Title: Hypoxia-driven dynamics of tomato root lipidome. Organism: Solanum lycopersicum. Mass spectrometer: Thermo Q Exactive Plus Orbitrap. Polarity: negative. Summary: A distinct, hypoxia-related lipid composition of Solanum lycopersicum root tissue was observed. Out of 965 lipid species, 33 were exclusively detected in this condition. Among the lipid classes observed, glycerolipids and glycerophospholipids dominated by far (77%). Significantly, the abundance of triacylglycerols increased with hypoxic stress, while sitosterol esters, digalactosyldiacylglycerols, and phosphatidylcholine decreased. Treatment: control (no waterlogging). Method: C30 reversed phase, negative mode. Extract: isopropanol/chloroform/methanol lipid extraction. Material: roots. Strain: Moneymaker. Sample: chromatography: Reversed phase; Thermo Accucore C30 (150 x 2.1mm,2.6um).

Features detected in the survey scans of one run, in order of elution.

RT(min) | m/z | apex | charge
3.41 | 158.968 | 5.4e4 | -
3.44 | 117.918 | 4.8e5 | -
3.44 | 425.258 | 1.1e5 | -
3.44 | 358.109 | 7.6e4 | -
3.47 | 257.212 | 9.4e4 | -
3.47 | 971.682 | 8.8e4 | -
3.47 | 634.266 | 5.9e4 | -
3.47 | 112.998 | 5.7e4 | -
3.49 | 484.332 | 4.3e5 | -
3.49 | 295.228 | 3.9e5 | 1
3.49 | 478.294 | 2.0e5 | 1
3.49 | 339.233 | 1.1e5 | -
3.49 | 473.282 | 5.8e4 | -
3.49 | 204.882 | 5.6e4 | -
3.55 | 779.407 | 7.0e4 | -
3.57 | 821.418 | 3.9e5 | 1
3.60 | 219.186 | 2.8e5 | -
3.60 | 524.299 | 1.8e5 | 1
3.60 | 219.068 | 1.6e5 | 1
3.60 | 409.236 | 1.1e5 | 1
3.60 | 713.396 | 8.7e4 | 1
3.60 | 468.300 | 6.8e4 | -
3.60 | 469.284 | 5.2e4 | -
3.63 | 718.430 | 1.5e5 | 1
3.63 | 557.358 | 1.4e5 | -
3.63 | 144.916 | 8.3e4 | -
3.63 | 630.377 | 5.2e4 | 1
3.65 | 219.166 | 2.2e5 | 1
3.65 | 219.071 | 2.2e5 | 1
3.65 | 219.161 | 1.1e5 | -
3.65 | 580.362 | 1.1e5 | -
3.65 | 170.832 | 1.1e5 | -
3.65 | 168.835 | 7.8e4 | -
3.65 | 215.868 | 6.9e4 | -
3.65 | 153.867 | 6.2e4 | -
3.68 | 100.924 | 4.4e5 | -
3.68 | 219.283 | 1.6e5 | 1
3.76 | 115.959 | 1.1e5 | -
3.76 | 144.928 | 9.9e4 | -
3.76 | 112.998 | 5.5e4 | -
3.78 | 257.908 | 3.8e5 | -
3.78 | 113.023 | 1.4e5 | -
3.78 | 193.930 | 6.4e4 | -
3.78 | 371.886 | 6.0e4 | -
3.81 | 117.918 | 4.8e5 | -
3.81 | 115.915 | 1.1e5 | -
3.84 | 144.980 | 7.5e4 | -
3.86 | 144.916 | 8.9e4 | -
3.89 | 146.921 | 2.7e5 | -
3.89 | 115.961 | 7.9e4 | -
3.89 | 504.310 | 6.5e4 | -
3.92 | 134.921 | 1.7e5 | -
3.92 | 301.904 | 8.0e4 | -
3.92 | 144.866 | 7.8e4 | -
3.92 | 158.892 | 5.2e4 | -
3.94 | 293.870 | 1.2e5 | -
3.94 | 116.924 | 8.0e4 | -
3.94 | 181.889 | 5.7e4 | -
3.97 | 537.328 | 1.7e5 | -
3.97 | 116.931 | 5.7e4 | -
4.01 | 115.915 | 1.2e5 | -
4.10 | 117.918 | 4.8e5 | -
4.10 | 215.845 | 6.8e4 | -
4.10 | 205.839 | 5.8e4 | -
4.13 | 115.915 | 1.1e5 | -
4.13 | 197.856 | 8.8e4 | -
4.13 | 132.899 | 6.6e4 | -
4.13 | 193.931 | 6.0e4 | -
4.16 | 145.049 | 4.1e5 | -
4.16 | 136.890 | 3.5e5 | -
4.20 | 793.423 | 6.4e4 | 1
4.23 | 835.434 | 4.4e5 | 1
4.24 | 115.915 | 1.3e5 | -
4.24 | 115.959 | 1.1e5 | -
4.24 | 244.849 | 8.1e4 | -
4.24 | 144.978 | 7.7e4 | -
4.24 | 116.968 | 5.8e4 | -
4.26 | 100.925 | 4.8e5 | -
4.29 | 112.980 | 7.0e4 | -
4.29 | 406.145 | 5.8e4 | -
4.31 | 377.143 | 1.5e5 | 1
4.31 | 115.879 | 1.0e5 | -
4.31 | 144.867 | 6.5e4 | -
4.31 | 116.887 | 5.4e4 | -
4.34 | 422.140 | 3.6e5 | 1
4.34 | 277.217 | 5.1e4 | -
4.36 | 131.914 | 2.9e5 | -
4.36 | 112.946 | 5.5e4 | -
4.42 | 113.023 | 1.5e5 | -
4.42 | 151.988 | 9.7e4 | -
4.42 | 373.127 | 6.0e4 | -
4.42 | 115.925 | 5.6e4 | -
4.52 | 115.915 | 1.1e5 | -
4.52 | 115.880 | 9.3e4 | -
4.52 | 115.961 | 8.5e4 | -
4.52 | 144.867 | 5.5e4 | -
4.52 | 112.946 | 5.4e4 | -
4.59 | 117.918 | 4.9e5 | -
4.59 | 200.851 | 1.8e5 | -
4.59 | 116.924 | 7.7e4 | -
4.59 | 116.931 | 6.7e4 | -
4.59 | 471.380 | 6.2e4 | -
4.59 | 112.998 | 6.1e4 | -
4.59 | 356.130 | 5.7e4 | -
4.61 | 737.397 | 2.3e5 | 1
4.61 | 372.125 | 2.1e5 | -
4.61 | 327.127 | 1.2e5 | -
4.61 | 490.786 | 6.4e4 | -
4.67 | 144.927 | 6.3e4 | -
4.69 | 551.343 | 5.8e4 | 1
4.74 | 304.898 | 1.7e5 | -
4.74 | 115.916 | 9.4e4 | -
4.74 | 194.035 | 8.6e4 | -
4.74 | 112.989 | 6.8e4 | -
4.74 | 193.930 | 6.4e4 | -
4.75 | 117.918 | 4.5e5 | -
4.78 | 144.980 | 5.5e4 | -
4.79 | 417.876 | 1.6e5 | -
4.79 | 127.039 | 7.9e4 | -
4.81 | 228.853 | 6.1e4 | -
4.83 | 849.449 | 1.8e5 | 1
4.83 | 115.915 | 1.2e5 | -
4.85 | 144.917 | 9.0e4 | -
4.85 | 111.007 | 5.7e4 | -
4.85 | 112.998 | 5.5e4 | -
4.88 | 100.925 | 4.5e5 | -
4.91 | 115.959 | 1.1e5 | -
4.92 | 568.362 | 2.6e5 | 1
4.94 | 116.924 | 7.7e4 | -
4.94 | 116.931 | 6.5e4 | -
4.94 | 112.980 | 6.3e4 | -
4.99 | 117.918 | 5.0e5 | -
4.99 | 115.878 | 1.1e5 | -
4.99 | 418.876 | 7.9e4 | -
4.99 | 694.430 | 7.1e4 | -
4.99 | 116.886 | 5.9e4 | -
5.04 | 355.286 | 8.0e4 | -
5.10 | 158.892 | 5.7e4 | -
5.12 | 480.310 | 3.4e5 | 1
5.12 | 112.998 | 6.2e4 | -
5.14 | 285.244 | 9.0e4 | -
5.15 | 116.924 | 7.7e4 | -
5.15 | 193.931 | 6.0e4 | -
5.17 | 115.961 | 1.0e5 | -
5.17 | 144.980 | 5.8e4 | -
5.19 | 115.915 | 1.3e5 | -
5.19 | 144.916 | 9.1e4 | -
5.19 | 144.866 | 7.0e4 | -
5.21 | 112.980 | 9.5e4 | -
5.23 | 398.140 | 6.1e4 | -
5.26 | 131.914 | 3.1e5 | -
5.28 | 130.928 | 2.9e5 | -
5.31 | 606.378 | 7.3e4 | -
5.33 | 158.967 | 8.9e4 | -
5.36 | 779.407 | 1.9e5 | 1
5.36 | 422.162 | 7.6e4 | -
5.39 | 147.920 | 2.2e5 | -
5.39 | 408.161 | 1.2e5 | -
5.39 | 112.980 | 1.1e5 | -
5.41 | 113.023 | 1.9e5 | -
5.41 | 115.959 | 1.1e5 | -
5.41 | 112.987 | 9.8e4 | -
5.41 | 426.161 | 5.7e4 | -
5.43 | 112.981 | 1.4e5 | -
5.46 | 342.855 | 2.8e5 | -
5.46 | 112.988 | 1.3e5 | -
5.46 | 158.981 | 1.2e5 | -
5.46 | 496.973 | 7.0e4 | -
5.46 | 437.206 | 5.9e4 | -
5.46 | 491.784 | 5.9e4 | -
5.48 | 158.968 | 1.2e5 | -
5.48 | 159.039 | 9.7e4 | -
5.48 | 150.990 | 5.2e4 | -
5.51 | 339.233 | 3.7e5 | 1
5.51 | 349.242 | 2.1e5 | 1
5.51 | 340.860 | 1.3e5 | -
5.51 | 375.275 | 1.1e5 | -
5.51 | 428.187 | 8.9e4 | -
5.51 | 260.899 | 8.5e4 | -
5.51 | 429.195 | 7.0e4 | -
5.54 | 259.901 | 2.7e5 | -
5.54 | 325.239 | 1.2e5 | 1
5.54 | 115.878 | 1.2e5 | -
5.54 | 112.945 | 1.2e5 | -
5.54 | 343.852 | 1.1e5 | -
5.54 | 158.909 | 1.1e5 | -
5.54 | 547.328 | 9.7e4 | 1
5.54 | 158.980 | 8.8e4 | -
5.54 | 498.970 | 6.7e4 | -
5.54 | 260.916 | 5.2e4 | -
5.56 | 279.233 | 3.5e5 | 1
5.56 | 538.133 | 1.1e5 | 1
5.56 | 248.960 | 1.0e5 | -
5.56 | 383.259 | 8.7e4 | -
5.67 | 194.929 | 9.8e4 | -
5.67 | 112.946 | 7.9e4 | -
5.67 | 144.867 | 5.8e4 | -
5.70 | 341.857 | 2.5e5 | -
5.70 | 386.140 | 1.9e5 | 1
5.70 | 341.143 | 9.3e4 | -
